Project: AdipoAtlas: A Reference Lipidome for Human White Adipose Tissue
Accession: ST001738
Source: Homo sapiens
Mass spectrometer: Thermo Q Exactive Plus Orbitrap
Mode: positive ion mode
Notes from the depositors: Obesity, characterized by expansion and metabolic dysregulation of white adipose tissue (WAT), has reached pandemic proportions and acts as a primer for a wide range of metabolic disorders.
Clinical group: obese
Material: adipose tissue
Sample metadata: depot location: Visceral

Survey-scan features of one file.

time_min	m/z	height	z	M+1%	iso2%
20.62	671.558	3.0e6	1	39	10
20.62	654.616	2.9e6	1	49	-
20.62	666.603	2.2e6	1	45	8
20.62	631.566	6.2e5	1	44	-
20.62	608.597	6.1e5	1	47	-
20.62	687.532	6.0e5	1	56	-
20.63	815.699	1.5e6	-	-	-
20.67	581.551	5.6e5	-	-	-
20.69	656.595	3.9e6	1	41	8
20.69	634.613	2.9e6	1	44	11
20.69	603.532	2.1e6	1	44	6
20.69	598.577	1.3e6	1	38	7
20.69	577.517	1.1e6	-	-	-
20.69	572.561	5.6e5	1	45	-
20.70	605.550	3.9e6	1	42	9
20.70	661.516	2.1e6	1	43	8
20.70	616.602	9.7e5	1	47	-
20.72	118.065	2.0e6	-	-	-
20.72	223.096	1.5e6	-	-	-
20.72	214.095	1.3e6	-	-	-
20.74	579.534	1.6e6	1	42	9
20.75	578.520	4.9e5	-	-	-
20.77	619.527	3.6e6	1	42	7
20.77	614.572	2.1e6	1	36	-
20.77	647.549	1.2e6	1	23	-
20.77	341.305	9.8e5	1	24	-
20.77	627.532	5.8e5	1	55	-
20.78	177.055	3.1e6	-	-	-
20.79	146.980	3.4e6	-	-	-
20.79	635.501	5.8e5	1	54	-
20.80	629.603	1.8e6	1	19	-
20.80	608.625	1.0e6	1	13	-
20.81	644.574	5.4e5	1	42	-
20.82	628.600	3.7e6	-	-	-
20.82	790.688	5.7e5	1	36	-
20.84	160.023	7.3e5	-	-	-
20.85	789.685	9.6e5	-	-	-
20.87	223.096	1.6e6	-	-	-
20.89	214.084	1.5e6	-	-	-
20.91	214.095	1.4e6	-	-	-
20.91	650.635	7.2e5	-	-	-
20.94	630.618	2.5e6	1	40	10
20.94	820.663	5.5e5	1	45	-
20.94	823.666	3.4e6	1	54	-
20.94	686.584	1.3e6	1	49	-
20.94	891.653	8.2e5	-	-	-
20.94	1318.233	6.8e5	1	94	-
20.94	911.731	6.3e5	-	-	-
20.96	540.293	7.1e5	1	28	-
20.98	825.672	4.9e5	-	-	-
20.99	167.013	5.0e5	-	-	-
20.99	892.657	4.7e5	1	28	-
21.01	146.980	3.3e6	-	-	-
21.06	214.085	1.8e6	-	-	-
21.07	214.095	1.7e6	-	-	-
21.07	660.569	7.8e5	1	40	-
21.07	996.731	6.7e5	1	52	-
21.08	604.602	1.5e6	1	42	-
21.08	878.699	5.5e5	1	57	26
21.11	622.613	4.4e6	1	44	9
21.11	186.044	1.2e6	-	-	-
21.11	682.598	7.3e5	-	-	-
21.11	1292.217	5.4e5	1	122	51
21.12	146.980	3.2e6	-	-	-
21.13	149.023	2.7e6	-	-	-
21.13	141.000	4.9e6	-	-	-
21.13	671.564	4.9e5	-	-	-
21.14	223.096	1.5e6	-	-	-
21.16	177.055	2.9e6	-	-	-
21.17	214.084	1.7e6	-	-	-
21.18	630.618	2.3e6	1	47	9
21.19	686.584	1.3e6	-	-	-
21.19	1318.233	5.8e5	1	101	52
21.20	146.980	3.4e6	-	-	-
21.21	214.084	1.6e6	-	-	-
21.25	125.986	1.3e6	-	-	-
21.28	642.616	1.3e6	-	-	-
21.28	164.013	1.1e6	-	-	-
21.28	621.637	1.0e6	1	23	-
21.28	841.715	8.9e5	1	58	18
21.29	121.123	1.2e6	-	-	-
21.31	620.634	2.2e6	-	-	-
21.31	643.619	5.3e5	-	-	-
21.33	214.085	1.5e6	-	-	-
21.35	854.699	4.8e5	1	63	-
21.36	834.679	1.3e6	1	49	19
21.36	893.720	5.3e5	-	-	-
21.39	214.095	1.3e6	-	-	-
21.41	141.000	5.4e6	-	-	-
21.41	118.065	1.9e6	-	-	-
21.42	838.183	4.8e5	-	-	-
21.43	817.706	4.3e6	-	-	-
21.43	905.669	2.2e6	-	-	-
21.45	160.023	7.2e5	-	-	-
21.47	838.685	4.8e6	1	27	5
21.47	813.684	1.1e6	-	-	-
21.47	760.585	8.6e5	1	43	-
21.47	184.073	7.5e5	-	-	-
21.47	818.709	7.3e5	1	23	-
21.47	786.600	7.2e5	1	59	-
21.47	788.616	7.1e5	1	51	-
21.47	853.655	5.9e5	-	-	-
21.47	612.556	5.6e5	1	30	-
21.51	869.720	1.2e6	-	-	-
21.51	906.672	1.1e6	-	-	-
21.51	864.765	4.7e5	1	62	-
21.51	843.704	7.8e5	1	47	16
21.53	141.000	4.7e6	-	-	-
21.53	177.055	3.2e6	-	-	-
21.53	214.095	1.5e6	1	10	-
21.54	103.956	1.1e6	-	-	-
21.55	214.084	1.9e6	-	-	-
21.57	637.632	7.2e5	-	-	-
21.57	870.723	5.9e5	-	-	-
21.58	658.610	2.9e6	1	43	9
21.58	214.095	1.4e6	-	-	-
21.58	618.618	6.4e5	-	-	-
21.62	636.629	1.5e6	-	-	-
21.64	214.085	1.9e6	-	-	-
21.64	103.956	1.1e6	-	-	-
21.64	141.000	4.9e6	-	-	-
21.64	146.980	3.2e6	-	-	-
21.64	105.954	5.2e5	-	-	-
21.66	895.735	1.6e6	1	62	-
21.66	890.780	6.8e5	1	63	-
21.66	921.751	6.3e5	-	-	-
21.66	911.709	4.8e5	1	49	-
21.70	631.563	5.4e5	1	35	-
21.71	673.574	6.6e5	1	32	-
21.72	214.085	1.9e6	-	-	-
21.73	223.096	1.6e6	-	-	-
21.73	214.095	1.4e6	-	-	-
21.74	214.085	1.7e6	-	-	-
21.75	635.653	1.7e6	-	-	-
21.77	634.649	3.4e6	-	-	-
21.77	656.631	1.9e6	1	50	12
21.77	741.600	6.9e5	1	55	16
21.77	736.644	6.4e5	-	-	-
21.77	605.548	5.0e5	1	42	-
21.78	647.558	8.4e5	-	-	-
21.80	160.023	7.7e5	-	-	-
21.90	141.000	5.1e6	-	-	-
21.92	214.084	1.8e6	-	-	-
21.93	829.714	5.7e5	-	-	-
21.95	214.095	1.4e6	1	10	-
21.96	788.675	5.1e5	1	47	-
21.99	688.600	6.5e5	-	-	-
22.00	805.706	3.2e6	1	63	20
22.00	214.084	1.6e6	-	-	-
22.02	403.357	9.1e5	1	30	-
22.02	674.633	6.0e5	1	16	-
22.02	827.688	4.7e5	-	-	-
22.04	650.644	3.1e6	1	48	12
22.04	164.013	1.0e6	-	-	-
22.04	103.956	9.7e5	-	-	-
22.05	177.055	3.3e6	-	-	-
22.05	146.980	2.9e6	-	-	-
22.05	632.634	1.1e6	1	47	13
22.06	672.626	5.5e6	1	46	-
22.06	102.092	4.4e6	1	6	-
22.06	814.691	5.1e5	-	-	-
22.07	699.595	1.6e6	1	45	-
22.07	721.577	1.5e6	1	43	11
22.07	121.123	1.3e6	-	-	-
22.09	819.647	5.1e5	-	-	-
22.11	160.023	7.6e5	-	-	-
22.16	288.922	1.2e6	-	-	-
22.16	220.934	7.5e5	-	-	-
22.19	146.980	2.7e6	-	-	-
22.19	164.921	5.0e5	-	-	-
22.22	145.017	9.0e5	-	-	-
22.22	577.480	4.7e5	-	-	-
22.22	214.085	1.9e6	-	-	-
22.27	897.751	2.8e6	1	64	23
22.27	923.767	1.2e6	1	61	22
22.27	892.796	1.1e6	1	65	-
22.27	913.725	7.3e5	1	53	20
22.27	591.496	7.2e5	-	-	-
22.27	918.812	5.5e5	1	56	-
22.27	866.780	5.3e5	1	67	20
22.28	121.123	1.5e6	1	8	-
22.28	871.736	1.5e6	1	61	16
22.29	223.096	1.8e6	-	-	-
22.30	171.138	5.8e5	-	-	-
22.32	141.000	5.2e6	-	-	-
22.32	177.055	3.3e6	-	-	-
22.33	976.778	4.8e5	1	68	22
22.35	214.095	1.7e6	1	9	-
22.35	164.013	9.6e5	-	-	-
22.36	199.189	1.9e6	1	9	-
22.37	214.095	1.6e6	-	-	-
22.39	214.084	2.1e6	-	-	-
22.39	738.660	1.8e6	-	-	-
22.40	647.653	7.6e5	1	23	-
22.41	686.642	5.9e6	1	47	12
22.41	743.615	1.4e6	-	-	-
22.41	664.660	4.2e6	1	51	13
22.41	759.589	4.8e5	-	-	-
22.42	712.644	7.4e5	-	-	-
22.42	702.616	6.8e5	-	-	-
